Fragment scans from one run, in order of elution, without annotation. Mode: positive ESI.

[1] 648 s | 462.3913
462.397, 1000;
460.394, 603;
103.055, 581;
292.143, 529;
166.112, 493;
421.374, 493;
164.077, 485;
241.155, 471;
417.305, 463;
252.197, 441;
277.252, 441;
177.100, 427;
326.144, 419;
93.066, 412;
197.200, 412;
232.132, 412;
298.359, 412;
460.121, 412;
247.166, 404;
347.331, 404;
147.113, 397;
283.239, 397;
460.471, 397;
146.100, 390;
303.276, 390;
323.178, 390;
409.363, 390;
459.414, 390;
337.178, 382;
121.101, 375;
178.109, 368;
181.090, 368;
231.131, 368;
439.832, 368;
364.103, 360;
207.057, 353

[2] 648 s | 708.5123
184.072, 1000;
607.389, 531;
663.449, 455;
664.463, 356;
552.337, 260;
551.329, 247;
608.396, 229;
363.182, 220;
665.467, 152;
185.079, 146;
495.263, 141;
553.341, 139;
289.293, 137;
609.410, 137;
135.087, 132;
565.535, 121;
705.573, 119;
706.552, 119;
508.569, 117;
562.530, 117;
706.492, 117;
406.436, 116;
439.207, 116;
116.051, 114;
607.583, 108;
207.251, 105;
340.306, 105;
668.804, 105;
121.131, 101;
559.385, 101;
564.512, 101;
647.468, 101;
124.995, 99;
178.834, 99;
140.074, 97;
203.086, 96

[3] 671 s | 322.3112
322.309, 1000;
159.079, 127;
257.190, 113;
124.074, 106;
284.156, 95;
320.166, 95;
110.065, 89;
172.125, 89;
265.160, 86;
84.995, 85;
193.132, 85;
174.086, 83;
277.229, 80;
219.209, 77;
253.107, 75;
320.297, 75;
101.067, 74;
272.215, 69;
267.129, 67;
109.098, 64;
212.107, 64;
97.050, 63;
168.096, 63;
181.141, 63;
241.195, 61;
318.265, 56;
254.133, 55;
220.055, 53;
249.107, 53;
303.154, 49;
147.055, 42;
266.119, 39

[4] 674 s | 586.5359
308.295, 1000;
586.535, 422;
325.320, 347;
132.098, 258;
309.300, 238;
543.432, 210;
307.314, 199;
81.068, 190;
326.326, 188;
583.590, 188;
307.197, 150;
282.320, 146;
309.081, 137;
305.318, 128;
127.111, 124;
530.429, 124;
151.108, 121;
259.146, 121;
334.206, 121;
158.090, 119;
232.178, 117;
264.268, 117;
374.267, 117;
169.204, 115;
220.781, 115;
266.269, 115;
584.592, 115;
221.159, 113;
312.297, 113;
535.523, 113;
536.591, 113;
551.478, 113;
461.295, 110;
208.117, 108;
328.320, 108;
335.975, 108

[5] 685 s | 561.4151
282.279, 1000;
308.295, 862;
310.311, 591;
501.427, 513;
561.416, 416;
325.325, 391;
307.215, 359;
307.317, 353;
501.391, 300;
299.303, 291;
559.518, 291;
404.428, 275;
502.423, 266;
559.473, 262;
309.295, 256;
559.321, 247;
284.296, 234;
559.362, 231;
111.059, 228;
126.064, 225;
174.069, 222;
205.125, 219;
518.422, 213;
361.163, 206;
125.129, 203;
558.428, 203;
83.087, 200;
137.126, 200;
558.572, 197;
327.327, 194;
283.283, 191;
444.379, 191;
451.229, 191;
99.066, 188;
281.301, 188;
460.383, 184

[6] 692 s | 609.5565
519.473, 1000;
520.476, 927;
184.070, 660;
308.330, 626;
547.466, 573;
247.166, 515;
310.305, 495;
277.179, 476;
606.565, 476;
249.182, 466;
123.115, 437;
277.215, 422;
450.490, 374;
151.108, 364;
564.484, 345;
506.984, 330;
356.095, 325;
147.118, 320;
340.369, 320;
521.499, 315;
607.471, 315;
355.312, 311;
385.291, 306;
591.625, 306;
155.068, 301;
221.117, 301;
518.416, 301;
143.088, 296;
273.154, 296;
309.305, 296;
548.457, 296;
48.046, 291;
113.087, 291;
250.185, 291;
407.455, 291;
133.099, 286

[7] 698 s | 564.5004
310.310, 1000;
282.278, 726;
308.294, 534;
299.308, 393;
283.283, 326;
502.399, 223;
203.174, 197;
309.306, 189;
328.341, 186;
281.299, 178;
520.574, 174;
463.411, 163;
519.471, 161;
503.438, 156;
165.125, 154;
249.187, 154;
520.482, 152;
259.194, 141;
307.313, 139;
119.084, 134;
124.081, 126;
407.368, 126;
530.462, 126;
125.077, 119;
327.330, 119;
101.073, 117;
104.071, 117;
417.430, 117;
518.426, 117;
318.249, 115;
149.022, 111;
210.181, 111;
249.221, 109;
406.882, 109;
191.104, 108;
420.394, 108

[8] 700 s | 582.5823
311.293, 1000;
298.307, 696;
129.057, 689;
106.078, 645;
519.479, 629;
411.414, 607;
582.581, 600;
537.596, 556;
207.186, 519;
510.545, 504;
166.126, 489;
111.065, 481;
142.965, 481;
580.399, 481;
282.174, 474;
317.165, 459;
248.146, 452;
522.617, 452;
539.428, 444;
580.635, 444;
283.325, 437;
299.317, 437;
122.070, 430;
136.074, 430;
279.153, 430;
457.411, 430;
565.492, 430;
540.596, 422;
562.546, 422;
306.279, 415;
538.611, 415;
260.165, 407;
295.292, 407;
301.214, 407;
579.494, 407;
305.250, 400

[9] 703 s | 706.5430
184.073, 1000;
706.548, 595;
124.084, 231;
340.298, 201;
663.458, 180;
339.358, 176;
704.581, 169;
341.294, 167;
194.095, 156;
551.323, 154;
371.374, 152;
703.505, 152;
265.304, 150;
517.495, 150;
102.066, 148;
185.069, 148;
170.175, 146;
272.301, 146;
611.506, 146;
482.519, 139;
309.327, 137;
457.500, 137;
651.204, 135;
594.530, 133;
641.310, 133;
345.235, 131;
247.215, 129;
460.435, 126;
436.435, 122;
667.543, 120;
303.107, 118;
324.306, 116;
339.282, 116;
561.529, 116;
327.299, 113;
607.391, 113

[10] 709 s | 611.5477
611.548, 1000;
184.071, 134;
180.174, 127;
343.198, 124;
283.321, 121;
167.149, 118;
441.172, 116;
118.086, 113;
200.136, 113;
105.071, 111;
97.100, 108;
256.242, 105;
590.620, 105;
221.224, 101;
331.193, 100;
308.306, 97;
134.093, 95;
158.123, 95;
166.102, 95;
230.123, 95;
282.270, 95;
401.407, 93;
294.332, 92;
473.348, 92;
340.354, 90;
143.131, 89;
608.488, 89;
197.086, 87;
264.265, 87;
151.106, 85;
301.140, 85;
334.235, 85;
522.534, 85;
596.536, 85;
153.158, 84;
255.139, 84

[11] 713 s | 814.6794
184.073, 1000;
264.268, 400;
617.608, 215;
634.619, 186;
616.604, 165;
265.271, 164;
247.170, 120;
635.612, 120;
339.295, 110;
268.177, 108;
796.654, 101;
241.110, 97;
494.579, 97;
638.603, 95;
308.296, 94;
412.410, 94;
125.003, 92;
812.535, 91;
270.775, 89;
812.493, 88;
618.627, 83;
377.787, 81;
656.622, 81;
810.608, 81;
233.176, 79;
426.381, 79;
636.605, 76;
557.534, 75;
483.370, 73;
165.113, 72;
266.279, 72;
146.986, 70;
446.348, 70;
619.624, 70;
675.624, 70;
259.239, 69

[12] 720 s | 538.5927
536.580, 1000;
538.592, 979;
284.294, 317;
299.063, 308;
282.316, 300;
254.285, 277;
286.310, 219;
281.050, 198;
282.276, 197;
283.324, 185;
264.265, 166;
493.556, 158;
520.581, 143;
536.671, 133;
344.978, 126;
300.064, 116;
415.038, 112;
147.061, 110;
359.032, 103;
417.044, 102;
267.292, 100;
492.550, 93;
283.261, 91;
301.060, 91;
521.535, 91;
268.299, 89;
121.099, 86;
223.066, 86;
478.505, 85;
433.412, 84;
256.265, 83;
221.080, 81;
285.306, 80;
174.129, 79;
153.126, 78;
183.124, 74

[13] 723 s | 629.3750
629.372, 1000;
133.110, 230;
313.274, 210;
314.274, 205;
149.095, 199;
625.266, 183;
627.549, 170;
127.073, 166;
283.270, 155;
101.071, 150;
332.229, 150;
441.206, 150;
288.182, 141;
496.264, 141;
166.105, 139;
354.346, 137;
265.168, 135;
192.142, 132;
208.131, 130;
343.309, 130;
572.470, 130;
339.317, 128;
429.090, 128;
429.411, 126;
338.285, 124;
440.211, 124;
177.106, 121;
267.289, 121;
183.113, 119;
287.319, 119;
573.506, 119;
584.547, 119;
614.458, 117;
159.114, 115;
553.347, 110;
115.073, 108

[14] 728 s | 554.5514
264.269, 1000;
551.628, 372;
252.267, 343;
282.275, 343;
554.555, 316;
265.277, 270;
311.296, 259;
283.277, 252;
270.277, 198;
282.311, 181;
253.272, 180;
552.626, 163;
97.100, 158;
458.404, 158;
417.711, 156;
254.295, 142;
419.427, 132;
552.587, 130;
95.084, 120;
163.139, 120;
111.113, 119;
120.082, 117;
288.302, 117;
291.305, 117;
550.646, 115;
137.135, 114;
93.085, 112;
297.300, 109;
217.202, 107;
88.071, 104;
286.282, 104;
359.329, 102;
268.268, 99;
125.129, 97;
156.145, 97;
266.280, 97

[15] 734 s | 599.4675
599.464, 1000;
311.297, 285;
596.590, 213;
597.489, 210;
106.018, 203;
340.365, 172;
179.111, 157;
311.216, 155;
321.235, 152;
189.163, 150;
551.496, 150;
459.448, 147;
473.474, 147;
197.013, 145;
335.224, 145;
97.109, 140;
262.082, 140;
543.441, 140;
156.139, 137;
256.267, 137;
340.288, 137;
98.064, 135;
195.109, 132;
313.275, 132;
371.223, 132;
487.504, 132;
578.574, 132;
275.277, 130;
301.213, 130;
351.366, 130;
572.279, 130;
101.069, 127;
581.269, 127;
595.468, 127;
233.099, 125;
314.211, 125

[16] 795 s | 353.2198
230.142, 1000;
148.086, 549;
124.082, 319;
172.089, 253;
189.111, 249;
213.118, 237;
254.139, 211;
231.143, 200;
80.047, 176;
231.122, 171;
96.937, 162;
95.051, 148;
113.108, 148;
255.145, 146;
158.055, 139;
318.836, 139;
184.071, 136;
241.106, 136;
326.847, 136;
173.081, 129;
228.163, 127;
107.058, 122;
310.350, 117;
264.274, 113;
305.241, 110;
324.319, 110;
256.123, 106;
255.118, 103;
172.916, 101;
295.160, 101;
228.019, 99;
351.212, 99;
86.091, 96;
190.099, 96;
207.139, 94;
291.141, 92

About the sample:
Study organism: Pseudomonas aeruginosa group
Instrument: maXis
Study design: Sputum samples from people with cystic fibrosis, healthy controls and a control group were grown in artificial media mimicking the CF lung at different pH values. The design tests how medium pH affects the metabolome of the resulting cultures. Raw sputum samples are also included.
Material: sputum culture in artificial CF medium
Health: cystic fibrosis
Setting: pH 7.5
Data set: WinCF pH Experiments
Accession: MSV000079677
